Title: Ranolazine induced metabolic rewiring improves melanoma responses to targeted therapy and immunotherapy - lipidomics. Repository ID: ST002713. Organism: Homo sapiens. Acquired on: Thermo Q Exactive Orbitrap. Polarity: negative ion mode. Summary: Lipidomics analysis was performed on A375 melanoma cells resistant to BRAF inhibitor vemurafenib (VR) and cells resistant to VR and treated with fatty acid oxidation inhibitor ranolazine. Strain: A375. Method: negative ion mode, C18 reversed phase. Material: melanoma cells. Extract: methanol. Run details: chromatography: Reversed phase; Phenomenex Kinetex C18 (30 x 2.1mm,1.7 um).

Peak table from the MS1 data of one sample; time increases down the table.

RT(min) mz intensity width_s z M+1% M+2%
3.12 369.265 5.3e4 5 - - -
3.12 427.234 5.2e4 8 - - -
3.12 333.192 4.8e4 5 - - -
3.13 519.391 8.4e4 27 - - -
3.13 385.223 5.5e4 22 - - -
3.15 509.495 7.9e4 9 - - -
3.15 361.187 6.3e4 8 - - -
3.16 700.494 1.4e5 8 - - -
3.16 694.482 1.0e5 6 - - -
3.16 459.260 8.2e4 33 - - -
3.16 662.478 7.8e4 6 - - -
3.16 385.187 6.7e4 24 - - -
3.16 621.547 5.2e4 9 - - -
3.17 1249.816 1.5e5 5 - - -
3.17 365.164 1.2e5 11 - - -
3.17 635.563 1.1e5 15 1 56 -
3.17 744.498 1.1e5 6 - - -
3.17 637.578 1.0e5 23 - - -
3.17 425.328 9.8e4 31 - - -
3.17 623.562 9.1e4 6 - - -
3.17 940.606 9.0e4 6 - - -
3.17 285.171 8.7e4 23 - - -
3.17 311.259 8.1e4 9 - - -
3.17 665.574 6.8e4 7 - - -
3.17 269.140 6.6e4 7 - - -
3.17 367.285 6.2e4 21 - - -
3.17 385.260 6.2e4 8 - - -
3.19 898.582 1.6e5 5 - - -
3.19 677.609 1.6e5 7 - - -
3.19 533.352 1.4e5 32 - - -
3.19 473.282 1.4e5 29 - - -
3.19 360.239 1.3e5 11 - - -
3.19 619.568 1.2e5 9 - - -
3.19 691.661 1.1e5 8 - - -
3.19 459.119 9.9e4 8 - - -
3.19 614.359 9.9e4 9 - - -
3.19 467.411 9.9e4 11 - - -
3.19 301.166 9.7e4 112 - - -
3.19 649.614 8.6e4 12 - - -
3.19 732.950 8.3e4 6 - - -
